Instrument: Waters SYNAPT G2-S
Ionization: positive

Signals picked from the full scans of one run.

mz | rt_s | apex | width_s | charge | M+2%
665.577 | 884 | 2.6e2 | 3 | 1 | -
824.753 | 884 | 1.7e2 | 7 | - | -
746.556 | 884 | 1.4e2 | 10 | - | -
399.248 | 885 | 2.5e2 | 24 | - | -
281.090 | 885 | 2.0e2 | 6 | - | -
752.225 | 886 | 1.9e2 | 11 | - | -
348.326 | 886 | 1.9e2 | 12 | - | -
195.123 | 886 | 1.3e2 | 14 | - | -
613.182 | 887 | 2.8e2 | 15 | - | -
209.152 | 887 | 2.5e2 | 5 | - | -
165.114 | 887 | 1.7e2 | 10 | - | -
711.209 | 889 | 3.4e2 | 20 | - | -
659.979 | 889 | 2.1e2 | 12 | - | -
241.269 | 890 | 1.7e2 | 18 | - | -
125.108 | 890 | 1.4e2 | 29 | - | -
144.032 | 891 | 2.3e2 | 13 | - | -
693.177 | 892 | 3.0e2 | 18 | - | -
181.169 | 892 | 2.1e2 | 18 | - | -
173.078 | 892 | 2.1e2 | 8 | - | -
824.763 | 892 | 2.1e2 | 7 | - | -
368.425 | 892 | 1.3e2 | 19 | - | -
217.103 | 893 | 2.1e2 | 7 | - | -
687.187 | 894 | 2.9e2 | 15 | - | -
112.895 | 894 | 1.3e2 | 12 | - | -
836.243 | 895 | 2.6e2 | 7 | - | -
187.126 | 895 | 1.6e2 | 20 | - | -
537.165 | 896 | 2.8e2 | 13 | - | -
281.086 | 896 | 2.4e2 | 11 | - | -
522.595 | 896 | 1.9e2 | 4 | - | -
711.199 | 896 | 1.8e2 | 6 | - | -
516.542 | 896 | 1.6e2 | 8 | - | -
834.224 | 897 | 4.3e2 | 6 | - | -
615.451 | 897 | 1.3e2 | 11 | - | -
688.201 | 898 | 2.1e2 | 15 | - | -
753.237 | 898 | 1.4e2 | 6 | - | -
625.314 | 898 | 1.4e2 | 8 | - | -
326.377 | 899 | 2.8e2 | 28 | - | -
209.157 | 899 | 1.5e2 | 12 | - | -
166.096 | 899 | 1.4e2 | 25 | - | -
780.148 | 899 | 1.3e2 | 7 | - | -
751.237 | 900 | 3.9e2 | 6 | - | -
613.186 | 900 | 2.6e2 | 13 | - | -
663.447 | 900 | 1.5e2 | 8 | - | -
217.104 | 901 | 2.8e2 | 8 | - | -
799.244 | 901 | 2.0e2 | 16 | - | -
835.220 | 901 | 1.3e2 | 8 | - | -
711.217 | 902 | 2.7e2 | 8 | - | -
392.245 | 902 | 1.6e2 | 22 | - | -
537.159 | 903 | 1.9e2 | 8 | - | -
658.510 | 903 | 1.5e2 | 16 | - | -
542.565 | 903 | 1.4e2 | 9 | - | -
142.034 | 905 | 4.7e2 | 12 | - | -
712.208 | 905 | 1.8e2 | 28 | - | -
570.459 | 905 | 1.4e2 | 8 | - | -
801.237 | 905 | 1.3e2 | 14 | - | -
388.392 | 906 | 3.6e2 | 25 | - | -
187.125 | 906 | 2.7e2 | 11 | - | -
149.024 | 906 | 2.3e2 | 7 | - | -
439.164 | 906 | 1.7e2 | 10 | - | -
315.086 | 906 | 1.4e2 | 7 | - | -
354.278 | 907 | 1.4e2 | 13 | - | -
125.108 | 907 | 1.4e2 | 21 | - | -
460.478 | 907 | 1.4e2 | 10 | - | -
375.098 | 907 | 1.3e2 | 16 | - | -
103.075 | 908 | 2.3e2 | 19 | - | -
209.169 | 908 | 1.9e2 | 9 | - | -
623.446 | 908 | 1.8e2 | 6 | - | -
242.285 | 908 | 1.6e2 | 6 | - | -
663.449 | 908 | 1.5e2 | 11 | - | -
732.139 | 908 | 1.4e2 | 9 | - | -
418.241 | 908 | 1.4e2 | 12 | - | -
327.382 | 909 | 2.1e2 | 13 | - | -
189.111 | 909 | 1.8e2 | 10 | - | -
233.078 | 909 | 1.7e2 | 22 | - | -
174.129 | 909 | 1.6e2 | 15 | - | -
693.176 | 910 | 4.0e2 | 35 | - | -
359.239 | 910 | 2.2e2 | 19 | - | -
801.244 | 910 | 2.2e2 | 8 | - | -
413.264 | 910 | 1.4e2 | 12 | - | -
199.179 | 911 | 2.3e2 | 7 | - | -
335.340 | 911 | 1.8e2 | 19 | - | -
637.968 | 911 | 1.5e2 | 10 | - | -
522.593 | 912 | 2.6e2 | 14 | - | -
327.077 | 912 | 1.5e2 | 10 | - | -
280.096 | 913 | 3.3e2 | 9 | - | -
439.173 | 913 | 1.9e2 | 10 | - | -
487.504 | 914 | 3.6e2 | 7 | - | -
751.216 | 914 | 2.6e2 | 8 | - | -
762.206 | 914 | 1.8e2 | 13 | 1 | -
538.161 | 914 | 1.8e2 | 32 | - | -
780.153 | 914 | 1.7e2 | 28 | - | -
209.173 | 914 | 1.7e2 | 11 | - | -
664.459 | 914 | 1.4e2 | 30 | - | -
429.238 | 915 | 3.2e2 | 14 | - | -
614.181 | 915 | 2.0e2 | 10 | - | -
354.284 | 916 | 4.7e2 | 22 | - | -
346.310 | 916 | 2.6e2 | 11 | - | -
800.246 | 916 | 1.9e2 | 29 | - | -
281.090 | 916 | 1.8e2 | 28 | - | -
375.095 | 916 | 1.5e2 | 11 | - | -
